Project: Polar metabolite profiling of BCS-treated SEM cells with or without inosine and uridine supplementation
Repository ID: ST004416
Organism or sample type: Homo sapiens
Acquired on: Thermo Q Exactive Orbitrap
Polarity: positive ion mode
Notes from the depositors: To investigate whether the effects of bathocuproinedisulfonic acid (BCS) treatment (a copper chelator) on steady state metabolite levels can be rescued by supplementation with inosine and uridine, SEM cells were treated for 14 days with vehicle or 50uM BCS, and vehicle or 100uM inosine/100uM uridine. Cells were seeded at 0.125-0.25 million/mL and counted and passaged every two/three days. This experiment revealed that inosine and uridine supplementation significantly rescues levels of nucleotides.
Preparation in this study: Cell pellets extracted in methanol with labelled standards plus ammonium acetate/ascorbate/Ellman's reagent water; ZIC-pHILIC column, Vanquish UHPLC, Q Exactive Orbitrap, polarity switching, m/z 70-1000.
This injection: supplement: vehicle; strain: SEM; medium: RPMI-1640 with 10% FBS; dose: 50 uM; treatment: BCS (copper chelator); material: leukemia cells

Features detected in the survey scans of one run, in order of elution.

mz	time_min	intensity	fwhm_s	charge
155.107	9.53	1.0e5	8	-
400.145	9.53	9.5e4	22	-
796.619	9.53	8.8e4	27	-
379.027	9.55	1.7e5	42	-
332.045	9.55	1.3e5	20	-
388.087	9.55	1.1e5	15	-
160.097	9.55	8.4e4	20	-
225.039	9.55	8.3e4	8	-
184.138	9.57	2.5e5	12	-
243.026	9.59	2.9e5	17	-
303.068	9.59	2.3e5	17	-
410.373	9.59	1.3e5	240	-
244.045	9.59	1.1e5	16	-
186.062	9.59	1.0e5	14	-
324.058	9.59	9.0e4	6	-
518.257	9.59	8.4e4	26	-
349.074	9.59	7.0e4	7	-
248.087	9.61	2.9e5	20	-
283.018	9.61	2.2e5	17	-
433.095	9.61	2.1e5	73	-
338.076	9.61	2.1e5	16	-
401.070	9.61	1.2e5	53	-
142.123	9.61	8.2e4	16	-
570.457	9.61	8.0e4	15	-
335.073	9.63	8.0e5	13	1
184.049	9.63	4.3e5	21	-
457.303	9.63	2.7e5	340	-
357.055	9.63	1.9e5	12	-
231.069	9.63	1.4e5	38	-
123.092	9.63	1.0e5	38	-
371.315	9.63	8.8e4	43	-
128.107	9.63	7.5e4	27	-
290.145	9.65	1.5e5	12	-
207.061	9.65	8.9e4	9	-
153.091	9.65	6.1e4	12	-
412.389	9.66	1.6e5	44	-
302.243	9.66	1.2e5	30	-
411.113	9.66	1.1e5	14	-
388.253	9.66	7.5e4	7	-
146.165	9.66	7.4e4	23	-
170.081	9.66	6.5e4	9	-
312.092	9.68	2.8e5	42	-
438.095	9.68	6.7e4	7	-
431.079	9.70	1.8e5	36	-
184.142	9.72	2.0e5	7	-
361.037	9.72	1.4e5	22	-
598.000	9.72	1.0e5	23	-
142.086	9.72	6.5e4	12	-
444.379	9.74	4.0e5	331	-
214.071	9.74	2.4e5	9	-
262.139	9.74	8.6e4	12	-
263.049	9.74	8.5e4	23	-
76.039	9.74	7.0e4	13	-
438.220	9.74	6.7e4	15	-
681.482	9.74	6.7e4	10	-
228.232	9.74	6.5e4	20	-
319.077	9.76	8.2e5	3	-
275.087	9.76	8.1e5	5	-
295.113	9.76	6.0e5	6	-
276.071	9.76	5.6e5	5	-
366.066	9.76	5.1e5	6	-
304.065	9.76	4.9e5	5	-
294.081	9.76	4.9e5	31	-
347.071	9.76	3.3e5	5	-
203.066	9.76	2.7e5	8	-
185.092	9.76	2.6e5	6	-
246.061	9.76	2.3e5	48	-
405.113	9.76	1.5e5	20	-
329.061	9.76	1.3e5	17	-
368.082	9.76	1.3e5	27	-
234.108	9.76	1.2e5	27	-
129.066	9.76	1.2e5	14	-
390.103	9.76	1.1e5	34	-
304.161	9.76	8.1e4	13	-
408.113	9.76	7.9e4	15	-
400.305	9.76	6.0e4	17	-
369.053	9.78	1.3e5	13	-
263.054	9.78	1.2e5	23	-
335.037	9.78	8.3e4	19	-
203.062	9.78	7.1e4	16	-
324.059	9.78	7.0e4	13	-
319.063	9.80	7.1e5	52	-
214.032	9.80	4.6e5	24	-
247.043	9.80	1.3e5	39	-
246.001	9.80	9.8e4	8	-
421.075	9.80	8.8e4	10	-
478.062	9.80	7.6e4	9	-
242.175	9.80	7.1e4	17	-
152.057	9.80	6.4e4	13	-
244.079	9.82	6.6e5	10	-
234.077	9.82	3.7e5	22	-
230.027	9.82	3.5e5	17	-
223.075	9.82	2.6e5	19	-
447.074	9.82	2.2e5	33	-
265.111	9.82	2.1e5	36	-
383.116	9.82	1.2e5	9	-
387.070	9.82	1.1e5	8	-
142.948	9.82	6.1e4	14	-
389.130	9.84	4.3e5	13	1
184.066	9.84	3.1e5	19	-
299.037	9.84	3.1e5	13	-
245.026	9.84	1.8e5	16	-
333.021	9.84	1.6e5	12	-
264.047	9.84	9.7e4	26	-
307.026	9.84	8.6e4	9	-
449.337	9.84	8.0e4	13	-
237.196	9.84	7.6e4	29	-
315.032	9.84	6.3e4	12	-
192.987	9.86	2.0e5	14	-
360.139	9.86	9.2e4	16	-
482.114	9.86	7.5e4	10	-
460.078	9.86	7.0e4	19	-
403.084	9.88	1.9e5	41	-
428.384	9.88	9.3e4	38	-
320.067	9.88	9.0e4	19	-
189.196	9.88	6.9e4	16	-
237.164	9.88	6.7e4	7	-
327.032	9.90	2.1e5	15	-
184.007	9.90	1.7e5	23	-
415.084	9.90	1.4e5	20	-
213.048	9.90	1.0e5	7	-
149.060	9.90	8.4e4	17	-
458.307	9.90	6.2e4	10	-
250.051	9.90	6.0e4	13	-
363.032	9.92	3.5e5	13	-
814.630	9.92	7.3e4	8	-
95.060	9.92	6.5e4	30	-
281.027	9.94	2.1e5	12	-
205.082	9.94	2.0e5	16	-
404.060	9.94	1.2e5	49	-
318.081	9.94	1.2e5	21	-
276.155	9.94	8.1e4	7	-
361.016	9.94	6.8e4	7	-
345.042	9.96	5.1e5	16	-
261.071	9.96	4.2e5	15	-
313.029	9.96	2.3e5	16	-
188.128	9.96	6.7e4	15	-
160.097	9.96	6.5e4	7	-
321.092	9.98	7.6e5	5	-
231.097	9.98	4.7e5	7	-
489.085	9.98	2.5e5	27	-
291.082	9.98	1.3e5	28	-
198.097	9.98	9.4e4	16	-
268.967	9.98	9.3e4	12	-
337.329	9.98	5.9e4	13	-
273.037	10.00	6.7e5	19	1
227.055	10.00	3.4e5	16	-
277.055	10.00	2.9e5	27	-
228.050	10.00	1.2e5	26	-
407.081	10.00	8.5e4	16	-
294.115	10.00	6.8e4	12	-
194.066	10.00	5.9e4	9	-
393.102	10.01	6.1e5	19	1
158.154	10.01	5.4e5	184	-
252.993	10.01	4.8e5	15	-
200.055	10.01	3.3e5	15	-
386.093	10.01	3.0e5	24	-
182.045	10.01	2.8e5	14	-
184.081	10.01	2.3e5	13	-
287.039	10.01	2.0e5	28	-
346.124	10.01	1.7e5	19	-
297.021	10.01	1.5e5	17	-
411.113	10.01	1.4e5	12	-
482.997	10.01	1.4e5	16	-
463.071	10.01	1.0e5	17	-
291.047	10.01	8.6e4	9	-
414.104	10.01	7.8e4	9	-
165.018	10.01	7.7e4	14	-
189.039	10.01	7.6e4	10	-
389.070	10.01	6.9e4	17	-
537.192	10.01	6.8e4	10	-
383.129	10.01	6.7e4	8	-
166.086	10.01	6.3e4	8	-
153.091	10.01	5.5e4	10	-
305.050	10.03	8.2e5	22	1
259.044	10.03	6.7e5	14	1
171.005	10.03	3.1e5	23	-
271.044	10.03	2.4e5	19	-
469.000	10.03	2.4e5	10	-
213.039	10.03	2.4e5	14	-
243.050	10.03	1.8e5	20	-
142.123	10.03	9.1e4	63	-
139.039	10.03	9.0e4	17	-
169.013	10.03	8.4e4	8	-
137.023	10.03	7.5e4	10	-
396.094	10.03	7.4e4	15	-
458.113	10.03	6.9e4	7	-
171.029	10.03	6.8e4	9	-
290.240	10.03	6.6e4	9	-
322.295	10.03	5.8e4	7	-
447.018	10.05	7.6e5	13	1
219.050	10.05	6.0e5	14	-
249.060	10.05	4.5e5	17	-
589.044	10.05	2.9e5	14	-
167.034	10.05	2.2e5	13	-
462.978	10.05	1.2e5	7	-
172.024	10.05	1.1e5	30	-
169.049	10.05	9.3e4	12	-
231.061	10.05	7.3e4	5	-
681.482	10.05	7.2e4	8	-
